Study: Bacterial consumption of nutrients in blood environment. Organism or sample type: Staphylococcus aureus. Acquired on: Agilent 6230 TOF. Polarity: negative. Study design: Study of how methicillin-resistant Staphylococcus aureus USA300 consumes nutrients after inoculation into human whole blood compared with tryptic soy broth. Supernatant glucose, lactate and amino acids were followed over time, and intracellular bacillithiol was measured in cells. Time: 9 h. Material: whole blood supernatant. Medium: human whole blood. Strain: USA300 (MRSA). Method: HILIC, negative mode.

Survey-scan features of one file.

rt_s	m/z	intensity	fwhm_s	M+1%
198	983.992	6.8e4	117	-
199	155.864	8.3e4	86	-
206	391.101	7.7e4	14	18
206	601.137	4.1e4	15	26
209	136.890	1.7e5	80	12
209	539.137	7.4e4	15	-
209	549.166	3.5e4	16	26
210	135.893	5.6e4	78	-
215	182.030	8.2e4	75	-
216	134.893	4.6e5	81	-
216	495.302	1.8e5	77	36
217	523.323	4.0e4	67	30
219	497.302	7.7e4	79	33
220	136.943	7.3e4	88	-
220	762.472	3.5e4	31	57
222	522.321	1.1e5	67	-
222	735.453	5.0e4	52	-
227	237.951	8.8e4	67	-
227	208.937	4.4e4	72	-
229	192.939	5.2e4	103	-
230	161.967	1.0e5	106	8
233	214.926	9.0e4	22	-
233	239.944	7.3e4	84	-
233	219.958	4.0e4	97	-
236	221.953	5.4e4	81	-
239	196.931	5.8e4	76	-
239	319.917	5.5e4	47	-
239	317.921	3.5e4	51	-
243	487.304	1.3e5	11	30
243	514.323	6.0e4	11	30
247	816.529	5.8e4	17	48
248	826.558	1.0e5	18	53
251	294.899	6.4e4	57	-
253	276.908	4.7e4	49	-
254	146.027	5.2e4	21	-
254	828.571	4.5e4	41	45
254	244.011	4.2e4	14	-
254	246.007	3.3e4	17	-
256	292.914	1.2e5	37	-
259	214.954	5.6e4	61	-
261	228.983	6.3e4	351	-
261	792.529	4.8e4	34	50
262	802.558	1.2e5	40	49
266	292.923	1.3e5	6	-
268	194.967	5.7e4	44	-
270	487.304	7.8e4	10	30
270	514.323	3.4e4	11	30
273	98.971	1.5e5	79	-
273	100.967	1.0e5	66	-
273	93.007	8.0e4	100	-
273	140.985	4.6e4	117	-
273	276.915	3.9e4	11	-
276	212.963	7.8e5	75	8
276	311.038	3.9e4	20	16
277	144.976	5.5e5	79	-
277	145.976	4.2e4	77	-
279	126.986	7.2e4	66	-
279	119.946	3.3e4	89	-
280	274.943	1.5e5	60	-
280	208.944	4.3e4	11	-
282	234.031	4.2e4	146	-
283	210.968	1.1e6	67	9
285	272.950	2.2e5	40	-
286	711.219	9.0e4	10	29
287	701.190	1.0e5	11	29
287	779.206	4.9e4	10	35
290	194.964	3.5e4	9	-
292	217.010	3.5e4	12	-
293	291.941	4.2e4	33	-
295	352.922	7.7e4	34	21
296	146.968	2.8e5	79	-
296	194.937	5.1e4	7	-
296	372.909	4.2e4	38	18
297	132.029	3.0e5	14	7
297	292.933	1.8e5	33	13
297	328.116	1.3e5	9	18
298	355.135	7.9e4	9	-
298	762.473	3.6e4	13	57
299	290.940	3.0e5	33	-
299	146.045	2.3e5	7	-
299	288.945	1.6e5	25	-
299	370.914	1.0e5	26	19
299	368.919	5.1e4	25	-
299	136.885	4.9e4	13	-
299	292.139	4.1e4	11	-
300	132.867	1.2e5	20	-
300	200.029	1.0e5	5	-
300	406.133	6.2e4	10	-
300	735.453	3.4e4	15	50
301	251.028	3.1e5	5	11
301	270.954	6.6e4	27	-
301	286.952	4.5e4	30	17
302	573.318	2.0e5	17	37
302	137.033	4.8e4	10	-
302	222.954	3.9e4	9	-
303	197.962	2.2e5	7	-
303	813.470	9.7e4	13	52
303	159.074	4.8e4	11	-
303	148.043	3.8e4	21	-
304	142.977	4.7e5	198	7
304	226.044	1.3e5	13	-
304	649.512	8.1e4	17	37
304	300.048	7.6e4	8	-
304	284.018	5.9e4	11	-
304	204.966	5.7e4	10	-
304	223.043	4.6e4	19	-
304	206.959	3.4e4	14	-
305	248.959	6.6e5	27	5
307	505.331	1.8e5	22	35
307	459.325	1.6e5	23	35
307	237.086	1.1e5	21	17
307	129.975	1.0e5	15	-
307	112.040	9.6e4	21	-
307	699.476	7.1e4	47	-
307	745.483	6.2e4	21	53
307	266.061	4.6e4	18	-
307	216.027	4.3e4	19	-
307	232.058	3.6e4	13	-
310	700.480	4.1e4	333	-
313	180.971	4.6e5	92	-
313	119.035	2.0e5	22	-
320	316.946	1.5e5	128	7
320	184.058	3.9e4	18	-
320	252.045	3.3e4	18	14
327	452.921	1.3e5	118	-
339	996.820	5.0e4	81	-
351	1064.807	4.4e4	81	-
358	656.883	1.4e5	100	-
359	860.845	7.4e4	86	-
360	690.877	3.5e4	84	-
361	792.858	1.0e5	90	-
361	758.865	3.6e4	82	-
367	928.833	6.1e4	83	-
369	384.934	1.7e5	150	-
370	724.871	1.2e5	92	-
371	1132.795	3.8e4	79	-
373	520.908	1.6e5	124	-
374	588.896	1.6e5	104	11
375	723.500	6.8e4	16	47
415	723.501	5.7e4	15	44
415	740.845	4.7e4	52	-
415	808.832	3.9e4	47	-
419	672.857	5.1e4	93	18
420	604.870	5.7e4	103	-
435	536.882	5.6e4	121	-
439	756.819	3.6e4	106	-
445	468.895	5.0e4	127	-
463	688.831	3.9e4	113	-
482	332.920	5.7e4	130	-
485	400.907	5.3e4	132	-
488	620.844	4.3e4	116	-
496	552.856	3.8e4	116	-
509	484.869	3.7e4	117	-
515	949.669	5.3e4	16	62
515	1017.658	3.8e4	17	61
536	416.882	3.7e4	222	14
548	212.922	3.4e4	8	-
549	949.669	5.2e4	14	57
549	432.856	3.6e4	71	-
552	348.894	4.4e4	125	-
555	212.920	4.3e4	53	-
559	364.868	3.9e4	53	-
561	301.000	3.9e4	94	-
563	280.907	5.0e4	68	-
566	128.958	2.7e5	70	-
575	233.097	4.9e4	40	-
579	196.945	1.4e5	163	-
597	218.935	3.7e4	29	-
599	505.331	1.2e5	162	-
602	459.325	1.4e5	107	36
611	330.077	8.2e4	33	15
614	573.318	1.1e5	77	-
617	574.322	4.3e4	75	31
623	100.967	5.8e4	106	-
626	144.976	2.9e5	132	-
626	813.469	3.4e4	66	57
627	98.971	8.4e4	135	-
634	233.096	6.9e4	10	-
636	347.096	3.8e5	20	17
636	279.108	1.3e5	21	16
636	296.099	3.4e4	50	-
639	337.076	4.8e4	17	17
651	264.933	1.2e5	220	-
652	364.086	5.3e4	12	20
659	378.102	4.1e4	10	-
663	218.937	5.9e4	63	-
663	262.090	5.2e4	14	-
664	330.077	1.6e5	16	13
665	216.933	7.6e4	64	-
667	126.986	7.3e4	138	-
669	136.987	3.4e4	60	-
670	342.163	1.1e5	9	19
677	180.972	6.6e5	124	4
677	132.867	3.7e4	47	-
678	316.946	4.5e4	78	-
678	134.864	4.0e4	47	-
680	102.956	7.0e4	122	-
683	718.303	6.0e4	7	36
687	154.061	6.9e5	7	-
687	290.036	4.2e5	7	11
687	222.048	3.5e5	8	-
687	331.112	1.0e5	5	19
687	306.010	4.1e4	7	-
688	223.048	4.4e4	22	17
690	342.163	9.9e4	8	18
695	199.069	4.6e4	7	-
696	267.056	1.5e5	8	-
696	718.303	5.3e4	7	37
700	154.061	7.1e5	8	9
700	290.036	4.0e5	7	-
700	268.054	2.3e5	8	13
700	239.039	1.1e5	8	10
700	331.112	9.3e4	6	16
700	309.131	3.9e4	7	19
702	322.148	9.2e4	6	18
704	281.072	4.7e5	10	10
704	313.184	8.5e4	7	15
704	213.084	8.5e4	10	11
704	307.150	6.9e4	8	-
705	119.035	4.6e5	74	-
705	230.074	1.0e5	10	10
705	145.096	3.7e4	9	-
706	248.960	1.0e6	71	5
706	212.964	1.6e5	25	-
706	299.168	3.3e4	7	19
707	186.972	4.7e4	25	-
708	204.966	7.6e4	27	-
708	215.020	4.1e4	104	-
708	120.038	3.5e4	76	-
709	234.031	6.7e4	71	11
710	140.985	1.4e5	71	8
710	254.960	1.1e5	25	13
710	270.955	9.5e4	22	15
710	202.968	4.9e4	25	-
710	325.183	3.4e4	143	22
711	82.972	1.2e5	127	-
711	311.167	3.9e4	145	24
712	233.028	7.0e5	71	-
712	216.935	3.4e4	10	-
714	142.981	4.4e5	26	7
714	134.866	5.8e4	17	-
714	132.867	5.3e4	18	-
714	182.030	4.0e4	15	-
715	210.968	6.7e5	16	8
715	208.972	9.3e4	21	-
716	159.975	4.6e4	10	-
717	61.989	5.9e5	20	1
717	129.975	1.6e5	19	-
717	132.952	4.7e4	14	-
718	197.962	3.9e5	19	-
718	146.967	1.1e5	22	-
720	982.989	1.3e5	43	24
720	170.943	7.4e4	19	-
720	119.946	3.6e4	17	-
724	160.841	8.4e4	11	5
729	180.861	2.0e5	14	9
729	178.863	1.7e5	13	-
729	134.873	7.9e4	26	-
729	136.871	7.8e4	13	8
730	184.856	5.0e4	13	-
731	170.832	3.8e5	27	-
731	172.829	2.9e5	28	8
731	168.835	2.5e5	27	-
731	418.892	4.1e4	36	22
731	176.827	3.9e4	25	-
733	158.979	1.3e5	66	-
734	288.935	9.2e4	37	-
744	434.870	5.6e4	35	12
744	372.900	4.3e4	61	-
746	174.955	4.0e5	63	4
747	304.912	1.4e5	41	8
752	178.972	4.3e4	46	-
757	206.968	5.2e4	39	-
763	180.972	4.3e5	35	4
763	232.950	5.0e4	65	-
764	154.973	3.4e5	27	3
764	282.936	6.8e4	51	-
764	152.977	6.8e4	29	-
764	256.947	6.5e4	35	-
765	128.973	5.6e4	21	-
767	214.960	2.3e5	25	8
767	240.955	4.7e4	23	11
768	230.955	2.6e5	32	8
768	188.960	1.2e5	24	-
768	280.937	8.9e4	29	14
770	264.942	2.0e5	25	14
771	238.943	5.7e4	30	13
772	290.941	5.9e4	32	-
778	160.841	5.1e4	19	-
778	162.838	4.7e4	20	-
780	298.936	5.2e4	43	-
780	222.951	5.2e4	32	-
781	274.946	4.8e4	35	-
800	155.007	6.1e4	167	-
879	192.938	3.4e4	108	-
900	182.030	4.1e4	160	-
956	155.008	3.5e4	9	-
964	155.006	3.4e4	98	-
966	96.961	1.6e5	263	-
